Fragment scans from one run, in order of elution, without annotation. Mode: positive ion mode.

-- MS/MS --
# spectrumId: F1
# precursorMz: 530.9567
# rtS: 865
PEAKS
242.973 100.0
244.970 74.7
179.002 58.0
206.997 49.7
180.999 30.4
286.993 30.0
143.025 29.8
288.990 25.6
208.994 25.1
201.994 17.5
203.992 13.4
246.967 13.3
530.957 11.1
171.020 9.2
243.977 8.2
144.032 7.4
145.022 7.2
86.006 6.5
245.974 5.8
528.960 5.0
290.987 4.8
208.000 4.6
180.005 4.3
146.976 3.7
287.996 3.2

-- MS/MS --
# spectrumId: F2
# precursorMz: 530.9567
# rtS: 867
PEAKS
242.973 100.0
244.970 75.4
179.002 61.3
206.997 49.0
143.025 30.1
286.993 30.1
180.999 30.1
208.994 25.7
288.990 25.1
201.995 17.9
203.991 14.2
246.968 13.4
530.957 11.4
171.020 9.4
243.977 8.6
144.032 8.1
145.023 6.8
86.006 6.6
245.974 6.5
528.960 5.1
290.987 4.7
208.001 4.3
180.006 4.2
146.976 3.9
287.996 3.3

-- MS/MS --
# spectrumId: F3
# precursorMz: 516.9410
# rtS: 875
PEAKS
242.973 100.0
244.970 78.4
179.002 48.2
206.997 40.2
143.025 28.0
180.999 24.3
208.994 20.2
515.326 18.5
246.968 13.5
516.941 13.2
243.977 8.4
171.020 8.1
145.022 6.9
514.943 6.5
144.032 6.2
245.974 6.1
483.300 5.5
272.977 5.4
257.948 4.6
180.005 4.1
255.951 4.1
274.975 3.6
146.976 3.5
208.000 3.4
135.116 3.1

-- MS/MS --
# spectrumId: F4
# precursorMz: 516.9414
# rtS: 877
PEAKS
242.973 100.0
244.970 77.3
179.002 54.3
206.997 38.5
143.025 25.6
180.999 24.7
208.994 20.8
246.968 13.1
515.326 13.1
516.941 12.3
171.020 8.8
243.977 8.8
144.032 8.0
145.022 6.9
483.301 6.1
514.943 6.1
245.974 6.0
255.951 4.4
272.978 4.1
180.005 4.0
274.974 3.7
257.949 3.6
146.976 3.4

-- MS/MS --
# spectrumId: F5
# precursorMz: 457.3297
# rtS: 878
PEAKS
429.326 100.0
293.201 13.2
430.329 13.1
307.217 5.1
295.216 4.7
321.232 4.7
173.132 3.7
294.207 3.2
241.170 3.1

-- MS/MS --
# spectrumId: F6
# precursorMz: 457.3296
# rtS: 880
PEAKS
429.325 100.0
293.200 13.0
430.329 12.8
307.216 5.0
295.216 4.6
321.232 4.0
173.132 3.7

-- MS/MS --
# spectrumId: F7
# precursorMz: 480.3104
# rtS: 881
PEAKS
480.311 100.0
478.331 13.8
161.132 13.8
216.174 13.5
445.320 12.8
231.137 12.6
135.116 11.1
173.131 9.9
189.128 9.1
461.303 8.7
171.116 8.4
121.100 7.9
477.345 7.3
80.049 7.0
203.143 6.7
446.310 6.7
248.165 6.5
185.132 6.3
462.305 5.2
105.070 4.8
85.028 4.5
93.070 4.2

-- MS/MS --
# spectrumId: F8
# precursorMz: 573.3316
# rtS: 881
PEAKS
421.366 100.0
573.331 12.6
129.054 9.9
156.041 7.3
422.370 7.1
95.085 7.0
109.101 4.8
329.320 4.4
133.101 3.9
81.070 3.8
121.101 3.7
83.086 3.2
119.085 3.0

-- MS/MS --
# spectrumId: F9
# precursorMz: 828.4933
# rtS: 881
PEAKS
828.493 100.0
826.479 44.8
184.073 13.6
461.353 10.6
462.356 3.3

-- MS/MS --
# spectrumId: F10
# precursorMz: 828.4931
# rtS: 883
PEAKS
828.493 100.0
826.478 48.4
184.073 11.5
461.352 7.0
462.355 2.4

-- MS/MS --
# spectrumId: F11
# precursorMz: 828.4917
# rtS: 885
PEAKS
828.494 100.0
826.479 55.2
184.073 12.6
461.352 5.7

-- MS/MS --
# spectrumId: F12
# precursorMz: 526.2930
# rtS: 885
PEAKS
242.974 100.0
179.002 40.9
206.997 39.0
286.993 34.2
526.293 22.6
363.170 18.4
244.970 17.6
201.995 16.3
143.025 15.9
317.165 10.1
296.162 7.1
494.325 6.2
171.020 5.8
180.999 4.7
395.197 4.3
208.994 4.3
506.327 4.0
185.131 3.9
146.976 3.8
144.033 3.7
288.990 3.7
121.101 3.1
169.101 3.1
507.330 3.0

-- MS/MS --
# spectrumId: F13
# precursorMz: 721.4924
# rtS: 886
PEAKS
721.492 100.0
719.443 3.2
461.353 2.3
518.329 1.8
615.393 1.6
184.073 1.5
718.498 1.0

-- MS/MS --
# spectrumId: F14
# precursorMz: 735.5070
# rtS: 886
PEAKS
735.509 100.0
487.331 87.2
488.336 29.0
184.073 25.5
733.494 7.7
732.551 5.2
489.338 4.5
189.163 4.4
579.534 4.0
733.554 3.8

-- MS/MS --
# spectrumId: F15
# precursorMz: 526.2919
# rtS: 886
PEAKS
242.974 100.0
179.002 43.3
206.997 36.4
286.993 29.6
526.293 25.5
143.025 21.3
244.971 14.4
363.170 13.7
201.995 13.6
296.162 8.1
317.164 6.6
171.020 6.1
144.033 5.5
288.991 5.4
494.327 5.3
180.999 5.1
208.994 4.9
395.198 4.5
506.328 4.1
310.179 4.0
121.101 3.3
246.968 3.1
146.976 3.1

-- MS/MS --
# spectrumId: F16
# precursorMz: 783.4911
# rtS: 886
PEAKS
184.073 100.0
783.492 63.0
738.501 5.5
461.351 5.4
185.077 4.7
124.999 4.3
739.505 4.1
781.478 3.5
523.508 3.3
86.096 3.2

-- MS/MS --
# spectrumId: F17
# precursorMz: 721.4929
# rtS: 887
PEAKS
721.493 100.0
719.440 3.5
184.073 2.1
461.353 1.8
615.397 1.8
518.328 1.6
616.399 0.8

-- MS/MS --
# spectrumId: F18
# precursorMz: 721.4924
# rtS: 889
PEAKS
721.493 100.0
719.443 5.9
615.393 2.4
518.330 2.4
184.074 2.3
461.352 1.9
616.397 1.6
718.531 1.6
483.335 1.4
718.494 1.4

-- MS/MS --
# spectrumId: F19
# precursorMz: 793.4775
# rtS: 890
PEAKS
184.073 100.0
461.351 29.3
793.479 25.3
274.180 21.7
790.518 12.8
462.356 10.3
791.520 8.3
138.055 6.5
185.076 5.8
275.183 5.6
503.326 3.6

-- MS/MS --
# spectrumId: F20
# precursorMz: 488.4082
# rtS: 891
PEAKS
488.409 100.0
486.337 12.2
471.301 6.5
352.284 6.4
485.323 6.0
135.117 5.9
124.075 5.7
459.338 5.5
173.132 4.8

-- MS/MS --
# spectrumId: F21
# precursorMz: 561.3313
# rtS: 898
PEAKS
286.180 100.0
561.332 54.9
287.183 21.5
559.352 12.8
135.116 4.5
192.101 3.9

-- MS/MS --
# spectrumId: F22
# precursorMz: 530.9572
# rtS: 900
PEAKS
242.973 100.0
244.971 75.7
179.002 48.6
206.997 43.7
286.993 28.5
180.999 26.3
288.990 24.9
143.025 24.8
208.994 21.0
203.991 13.0
201.995 12.9
246.968 12.6
530.957 9.8
243.977 8.2
144.032 7.1
171.020 7.0
245.974 6.5
86.006 6.1
145.022 5.4
528.961 5.3
180.005 5.0
290.987 4.2
146.977 3.2
208.000 3.0

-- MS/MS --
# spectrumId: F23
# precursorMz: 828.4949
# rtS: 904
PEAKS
828.493 100.0
826.477 30.2
184.073 21.8

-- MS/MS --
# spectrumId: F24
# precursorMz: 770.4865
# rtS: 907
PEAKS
770.488 100.0
184.073 3.7
768.473 2.6
682.509 2.4
726.499 1.8
216.174 1.3
683.514 1.2
727.502 1.1
479.342 0.9
168.078 0.8
467.342 0.6
244.971 0.5

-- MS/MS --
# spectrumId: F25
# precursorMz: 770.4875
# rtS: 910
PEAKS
770.487 100.0
682.508 2.3
726.498 2.0
683.512 1.1
727.502 1.1
216.174 0.8
479.342 0.8
768.471 0.6

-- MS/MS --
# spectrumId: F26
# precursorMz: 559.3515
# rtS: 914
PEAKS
286.180 100.0
559.351 25.1
287.183 17.6
557.337 5.6
529.306 4.4
192.101 3.2

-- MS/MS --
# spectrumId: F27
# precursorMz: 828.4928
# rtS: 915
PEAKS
828.493 100.0
826.479 31.7
184.073 7.6

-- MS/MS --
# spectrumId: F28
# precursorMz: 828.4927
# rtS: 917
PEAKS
828.493 100.0
826.479 32.1
184.073 9.4

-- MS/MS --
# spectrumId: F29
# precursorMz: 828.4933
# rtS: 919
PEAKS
828.494 100.0
826.478 34.1
184.073 8.7

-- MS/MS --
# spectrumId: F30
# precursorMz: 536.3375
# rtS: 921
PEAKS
533.254 100.0
534.257 57.4
515.243 40.9
516.247 25.4
533.337 16.3
534.340 11.0
500.219 10.1
365.186 6.3
501.225 6.2
504.311 5.5
171.116 5.5
517.250 5.0
505.259 4.5
487.248 3.3
397.212 3.3
319.180 3.2
244.971 3.1
501.311 3.1

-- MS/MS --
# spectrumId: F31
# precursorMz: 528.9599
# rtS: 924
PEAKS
242.974 100.0
244.971 48.3
179.002 48.0
515.243 44.4
206.996 40.0
286.993 30.7
143.025 22.5
288.990 18.7
201.995 15.6
180.999 14.5
208.993 11.8
500.220 10.0
243.977 8.0
203.992 7.3
171.020 7.2
528.959 6.9
516.245 6.9
144.033 5.3
365.185 5.2
86.006 4.6
180.005 3.9
287.997 3.9
135.116 3.8
296.161 3.7
245.973 3.7
208.000 3.4
505.259 3.4

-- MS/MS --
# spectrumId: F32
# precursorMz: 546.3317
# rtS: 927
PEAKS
546.331 100.0
477.264 42.2
410.207 34.8
364.202 21.9
503.244 21.2
351.194 20.7
395.183 20.5
505.259 12.3
411.209 10.5
309.196 10.3
286.180 10.1
352.199 7.7
366.217 7.5
365.204 6.7
493.222 6.6
396.187 6.5
334.192 6.3
448.225 6.0
504.249 5.8
517.342 5.5
288.195 5.4
273.144 4.5
478.268 4.1
521.253 4.0
500.326 3.8
107.085 3.7

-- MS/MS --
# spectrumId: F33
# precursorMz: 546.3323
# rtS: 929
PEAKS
546.332 100.0
477.266 35.9
410.207 31.7
286.180 29.5
364.203 22.7
351.194 21.7
503.244 18.9
395.185 16.1
273.145 14.4
505.260 11.4
309.196 9.7
288.195 9.6
352.199 9.1
517.341 8.6
334.191 8.5
135.116 8.4
411.211 8.0
161.131 7.4
272.199 7.4
366.218 6.8
287.184 6.7
487.279 5.8

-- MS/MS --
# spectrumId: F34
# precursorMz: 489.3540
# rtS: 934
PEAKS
489.355 100.0
486.394 11.0
487.331 10.9
161.132 9.3
352.226 7.8
135.117 7.4
459.338 6.8
487.399 6.3
351.206 4.9
119.086 4.5

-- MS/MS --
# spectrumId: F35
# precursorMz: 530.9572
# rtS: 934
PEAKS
242.973 100.0
244.971 80.2
515.244 55.3
179.002 50.1
206.997 40.6
528.308 32.3
286.993 31.4
180.999 29.4
143.026 27.2
288.991 26.5
208.994 21.4
246.968 15.0
516.248 13.4
529.312 13.0
201.995 11.3
530.957 11.1
203.992 11.0
500.220 10.6
243.978 8.7
505.260 7.7
272.201 7.5
171.020 7.4
145.023 7.3
135.116 7.2
528.961 6.4
144.033 6.1
365.185 6.0
290.987 4.8
245.975 4.6
171.117 4.4
180.006 4.3
146.976 4.3
487.249 4.0
244.170 3.9
475.233 3.8
501.226 3.6

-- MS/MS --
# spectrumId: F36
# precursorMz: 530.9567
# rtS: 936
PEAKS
242.974 100.0
244.970 75.2
179.002 53.0
206.997 48.2
515.243 33.8
286.993 32.0
288.990 28.7
180.999 26.5
143.025 25.6
208.994 20.7
528.309 20.4
201.995 19.2
203.992 12.9
246.967 11.0
530.958 10.6
171.020 10.4
529.312 10.2
529.340 9.8
516.248 8.4
145.023 7.1
395.269 7.0
243.976 6.6
144.032 5.8
290.988 5.8
500.222 5.8
528.959 5.3
135.117 5.1
86.006 5.0
245.975 4.9
180.006 4.9
171.117 4.3
272.201 4.3

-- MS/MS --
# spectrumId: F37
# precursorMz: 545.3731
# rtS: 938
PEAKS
286.180 100.0
545.373 34.4
272.200 20.8
287.183 18.2
543.358 4.1
273.203 3.7
543.452 3.3

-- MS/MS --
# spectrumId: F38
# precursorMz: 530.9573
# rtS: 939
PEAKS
242.974 100.0
244.970 79.3
179.002 49.6
206.997 42.8
143.025 30.5
286.993 30.0
288.990 25.7
180.999 24.3
208.994 21.4
515.245 17.4
201.995 15.1
246.968 14.3
529.341 13.0
203.992 11.9
530.957 11.6
243.978 8.2
171.020 7.3
145.022 6.5
144.032 6.5
245.975 5.9
528.311 5.8
529.311 5.8
146.976 5.5
135.117 5.1
528.961 5.0
180.005 5.0
208.001 4.8
365.185 4.5

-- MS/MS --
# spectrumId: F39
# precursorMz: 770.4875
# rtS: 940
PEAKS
770.488 100.0
768.472 4.8
726.499 1.7
184.073 1.6
682.508 1.5
479.342 0.9
727.502 0.9
651.466 0.8
683.513 0.7

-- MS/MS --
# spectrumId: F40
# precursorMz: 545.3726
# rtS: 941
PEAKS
477.264 100.0
286.180 73.5
503.243 60.8
545.373 39.3
505.259 36.7
543.454 32.2
504.250 29.6
478.268 28.0
272.200 19.1
493.224 17.5
512.327 13.5
448.225 13.3
542.457 13.1
287.183 12.5
543.357 10.5
521.254 9.4
506.264 9.0
421.238 8.3
516.308 8.1
531.236 7.6

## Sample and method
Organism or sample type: Dysidea (sponge)
Preparation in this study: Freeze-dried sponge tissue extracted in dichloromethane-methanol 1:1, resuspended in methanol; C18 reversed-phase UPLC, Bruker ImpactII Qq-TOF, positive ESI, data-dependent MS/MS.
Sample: method: C18 reversed phase, positive ESI, Bruker ImpactII Qq-TOF; extract: dichloromethane-methanol (1:1); setting: Solomon Islands; material: frozen sponge tissue
Data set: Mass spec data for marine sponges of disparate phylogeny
